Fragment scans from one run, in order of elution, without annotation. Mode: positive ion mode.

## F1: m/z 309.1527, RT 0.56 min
276.093:13 275.091:100 274.055:7 269.088:6 263.070:6 261.078:6 260.067:29 259.061:8 259.021:9 245.059:5 242.054:18 232.069:8 231.065:60 226.078:13 225.075:100 220.037:13 216.039:7 215.037:8 214.059:5 214.025:6 203.031:10 202.062:6 188.043:6 182.049:9 181.049:94 175.036:5 173.055:14 169.052:5 163.038:8 151.040:12 136.073:7 131.050:6 129.026:27 126.067:6 120.082:6 102.091:6

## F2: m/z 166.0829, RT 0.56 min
148.045:5 121.085:15 120.079:92 104.058:14 103.053:100 93.069:6 92.055:6 91.053:17

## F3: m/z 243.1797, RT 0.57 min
228.130:7 225.155:9 224.082:6 216.085:15 215.081:94 202.104:6 201.053:6 198.076:16 197.070:100 197.027:6 176.044:7 170.058:19 169.078:13 168.022:11 157.103:10 156.139:8 145.050:22 130.064:6 129.102:12 123.106:10 123.071:6 120.078:6 102.091:46 85.062:7 84.077:11

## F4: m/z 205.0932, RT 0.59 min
188.070:7 178.050:9 171.060:7 170.057:16 166.945:6 160.042:7 159.093:9 147.065:9 146.058:54 145.083:9 144.079:35 143.071:52 142.064:36 140.047:7 133.029:5 132.081:40 132.045:8 131.972:5 130.960:4 130.065:15 119.075:6 118.063:100 117.059:11 116.061:10 115.054:18 103.054:5 91.053:9

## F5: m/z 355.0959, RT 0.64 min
332.113:3 321.128:3 307.139:3 295.152:4 251.077:3 234.013:3 217.039:3 201.059:3 179.150:4 165.052:3 163.037:100 163.003:4 145.025:15 135.039:14 124.070:4 118.949:3 117.031:8 107.048:6

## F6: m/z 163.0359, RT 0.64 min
155.060:13 145.081:22 144.079:100 143.071:53 143.050:5 129.041:5 128.056:5 127.056:4 118.066:4 117.065:22 116.058:11 115.054:22 103.052:9 89.038:8 78.041:5

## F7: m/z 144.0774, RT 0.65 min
144.079:100 142.064:17 129.056:20 128.054:12 127.052:17 126.040:10 118.075:7 117.055:85 116.058:59 115.052:98 104.049:7 103.054:18 91.053:26 90.044:6 89.022:7

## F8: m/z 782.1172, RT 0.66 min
623.030:3 622.029:19 161.105:7 145.082:13 144.079:100

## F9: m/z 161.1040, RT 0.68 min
155.060:13 146.060:3 145.083:18 144.080:100 143.072:78 142.064:6 132.079:2 129.052:3 128.051:6 127.054:8 118.061:4 117.065:31 116.057:9 115.053:32 104.057:2 103.052:9 91.051:8 89.037:2

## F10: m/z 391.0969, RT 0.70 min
374.939:7 370.957:6 331.065:6 310.150:7 308.994:7 275.048:14 265.076:7 247.932:9 247.062:11 233.084:6 225.068:9 224.067:8 223.060:100 223.006:6 221.073:6 209.046:7 191.045:5 179.072:6 179.025:6 165.054:9 153.018:61 151.033:8 150.978:6 149.021:15 139.039:11 133.069:6 127.038:9 116.073:5

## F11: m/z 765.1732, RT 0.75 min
739.976:4 695.974:6 677.968:10 602.034:3 539.998:4 465.157:4 464.146:23 463.143:100 332.107:8 331.101:11 329.888:4 303.050:4 97.024:3

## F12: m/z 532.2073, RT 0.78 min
475.157:6 474.146:16 474.104:5 473.143:100 473.067:5 458.122:14 377.009:9 342.116:7 341.101:7 319.077:9 304.041:7 297.120:6 295.059:8 294.102:5 293.078:10 281.098:5 276.105:6 275.090:9 269.091:6 265.089:7 251.069:11 233.066:5 225.074:9 189.043:10

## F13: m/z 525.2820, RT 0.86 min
525.288:100 339.230:3 335.164:4 177.054:3 173.071:3

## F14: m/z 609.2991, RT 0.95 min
304.054:13 303.050:100

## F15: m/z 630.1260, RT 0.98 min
503.047:8 487.078:7 485.035:15 476.578:4 476.082:7 445.046:4 419.021:11 401.016:8 396.032:4 395.023:19 378.033:5 377.016:24 365.080:5 348.067:4 347.062:8 342.000:4 340.994:10 331.101:82 331.060:8 325.033:14 324.022:13 305.055:6 304.053:20 303.051:100 269.034:4 237.029:5 221.033:5 219.016:23 203.022:14 201.007:13 189.008:7 185.011:5 182.994:8 177.004:7 161.013:4 158.992:7

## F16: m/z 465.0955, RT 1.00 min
446.328:8 395.029:10 377.014:11 359.007:3 340.996:6 339.224:4 305.057:6 304.053:22 303.050:100 237.030:4 189.061:3 170.995:5 150.091:4 137.022:3 128.069:4

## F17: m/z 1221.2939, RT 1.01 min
466.106:2 465.101:11 304.052:12 303.049:100

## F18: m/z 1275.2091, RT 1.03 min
1273.172:3 974.199:3 967.082:3 966.113:4 828.121:3 667.091:10 666.076:19 665.079:49 660.006:15 659.010:26 658.963:7 658.003:87 657.939:5 657.826:4 656.013:8 649.103:4 648.062:4 635.151:3 633.145:13 521.030:10 520.028:16 519.023:100 518.622:3 518.013:8 517.033:7 503.026:13 502.994:4 467.007:4 452.995:6 442.998:5 440.989:5 427.087:3 416.991:7 363.035:8 303.047:11 276.994:3

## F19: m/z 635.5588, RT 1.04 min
633.141:100 633.024:7 623.029:8 622.029:47 621.948:3 540.015:5 519.023:4 503.063:5 503.024:4 487.083:8 419.024:4 405.029:4 400.024:5 395.026:10 392.975:5 378.031:4 377.018:18 376.964:3 340.997:6 332.107:9 331.098:56 326.044:7 325.034:21 324.022:9 304.097:3 304.052:8 303.049:45 277.021:4 257.035:4 243.082:3 237.036:3 219.013:4 185.044:5 158.993:3 130.996:3 124.988:3

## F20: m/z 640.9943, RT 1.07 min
619.956:7 603.024:24 602.020:100 582.012:6 562.013:7 539.992:6 519.024:6 339.212:6 299.084:6 247.931:6 181.017:6 175.073:6

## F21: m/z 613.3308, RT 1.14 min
613.339:98 558.014:4 335.164:3 309.168:3 305.054:7 304.059:9 303.049:100 269.077:3 167.053:3 113.974:4 85.027:4

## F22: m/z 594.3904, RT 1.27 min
578.393:10 577.393:53 577.268:4 576.387:100 574.377:3 547.359:7 436.288:5 435.270:24 414.335:3 328.196:3 287.059:4 274.219:4 273.226:11 256.212:17 255.209:87 227.173:6 216.172:3 189.093:3 173.133:4 163.109:4 162.144:3 161.133:12 149.093:6 147.113:4 133.101:4

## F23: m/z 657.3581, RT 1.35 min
657.368:100 622.036:4 465.027:3 442.137:3 337.177:3 324.088:6 323.091:11 201.055:4 163.041:3 121.101:3

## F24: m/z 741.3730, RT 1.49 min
622.025:100 602.036:94

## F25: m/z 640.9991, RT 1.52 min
622.025:12 619.985:5 617.972:7 603.036:12 602.023:100 601.940:5 582.015:8 562.012:6 540.002:7 538.028:7 537.991:5 522.009:5 519.998:5 455.985:10 107.046:7

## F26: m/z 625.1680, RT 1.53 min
623.032:35 622.029:100 558.018:6 541.009:5 540.006:17 477.989:7 475.993:5 455.988:4 415.972:3 413.977:3 393.970:4 331.953:3

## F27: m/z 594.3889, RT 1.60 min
592.378:3 578.398:8 577.393:49 576.387:100 575.375:9 574.376:18 287.055:3 255.209:8 253.194:8 121.097:2 112.075:9

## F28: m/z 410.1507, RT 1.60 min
393.154:15 392.148:100 392.099:11 391.138:9 374.140:25 341.229:7 339.221:29 321.211:8 297.058:7 286.976:7 285.095:37 284.096:13 273.099:31 272.093:49 266.085:10 260.095:7 259.084:11 257.080:7 254.083:21 179.007:8 171.004:8 150.042:7

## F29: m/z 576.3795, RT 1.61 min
339.218:45 285.259:52 275.877:43 255.212:100 250.068:45 203.185:53 171.117:42 136.055:43 112.074:72

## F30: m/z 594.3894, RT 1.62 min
578.397:7 577.392:37 576.390:100 575.375:2 574.371:5 255.210:4 112.074:12

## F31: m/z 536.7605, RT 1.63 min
529.265:7 528.762:15 528.264:57 528.180:2 527.765:100 527.253:3 479.138:5 462.249:2 461.748:3 457.713:2 457.200:3 456.200:5 446.738:2 415.338:13 414.335:28 329.087:4 255.210:5 253.191:4 163.060:3 162.135:2 161.134:8 149.094:3 147.115:4 145.048:5 127.037:3 124.111:3 115.040:3 112.074:37 97.028:2

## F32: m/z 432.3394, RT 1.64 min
416.343:3 415.340:21 414.338:100 412.319:5 396.325:4 274.224:3 273.222:6 255.210:5 161.127:5 157.099:2 124.113:3 112.075:18

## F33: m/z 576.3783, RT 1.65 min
414.336:35 379.028:34 339.212:26 325.021:14 321.208:18 285.252:21 276.998:20 255.214:28 148.113:14 124.113:18 112.074:100 105.070:14 84.079:17

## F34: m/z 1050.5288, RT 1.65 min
1048.547:4 1035.551:2 1034.551:17 1033.539:51 1033.388:3 1032.534:100 1032.402:5 1031.512:4 1030.548:4 1030.499:6 686.417:2 622.017:3 577.392:4 576.378:2 430.327:3 412.317:3 253.210:2 253.190:2

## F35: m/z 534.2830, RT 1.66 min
528.762:29 528.264:25 527.763:100 526.757:9 487.299:5 479.142:9 457.215:10 415.338:25 414.336:79 351.158:6 339.224:7 329.069:6 255.212:11 251.171:6 243.107:6 163.061:6 161.134:18 147.115:6 147.037:6 145.096:9 145.048:27 140.106:9 133.041:8 131.084:6 124.108:8 115.039:11 113.081:6 112.073:64 95.081:6 91.035:11 85.025:7

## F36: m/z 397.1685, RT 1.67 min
397.168:2 355.955:2 352.173:15 351.171:77 247.933:2 235.103:3 191.089:12 190.085:100 165.073:3 164.069:11 162.090:3 146.090:2 144.077:6 133.969:5 131.071:4 130.064:4 119.068:3 118.064:16 117.068:8 115.957:3 91.050:3

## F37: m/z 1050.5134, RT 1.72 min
1035.540:7 1034.546:22 1033.544:51 1032.538:100 670.579:4 316.985:4 273.217:4

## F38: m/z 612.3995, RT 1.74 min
595.399:8 594.399:8 578.403:11 577.397:46 577.297:4 576.390:100 576.293:4 548.358:4 547.366:6 481.057:4 436.276:7 435.278:26 423.024:4 379.289:4 365.210:4 335.168:5 303.094:5 303.046:5 274.221:4 273.222:11 256.214:17 255.210:65 207.137:4 198.147:5 163.119:8 161.128:8 148.119:4 145.101:4 137.094:4 135.114:4 121.097:6 119.085:4

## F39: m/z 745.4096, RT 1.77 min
705.990:100 664.042:44 622.042:42 181.121:41

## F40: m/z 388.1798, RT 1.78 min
373.175:4 371.157:5 370.179:4 354.148:6 353.152:16 329.144:4 311.123:6 309.155:4 237.103:3 233.092:3 221.099:4 217.086:4 208.095:5 203.071:3 192.072:12 191.070:100 181.062:3 175.074:3 173.059:7 166.052:4 163.074:10 163.045:7 162.057:3 149.061:3 145.069:4 137.068:6 135.044:3 135.021:3 134.067:3 133.063:78 121.079:3 112.087:6 107.050:4 106.065:3 105.066:5 84.079:3

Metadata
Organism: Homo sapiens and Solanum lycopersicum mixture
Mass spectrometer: maXis
Preparation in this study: Extraction in 70/30 MeOH/water, Oasis HLB SPE, resuspension with amitriptyline internal standard. UHPLC on Kinetex C18 or C18 polar columns, Maxis II qTOF, positive mode, triplicate injections.
Material: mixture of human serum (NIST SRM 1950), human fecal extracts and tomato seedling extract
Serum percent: 0
Extract: 70/30 methanol/water, SPE Oasis HLB
Title: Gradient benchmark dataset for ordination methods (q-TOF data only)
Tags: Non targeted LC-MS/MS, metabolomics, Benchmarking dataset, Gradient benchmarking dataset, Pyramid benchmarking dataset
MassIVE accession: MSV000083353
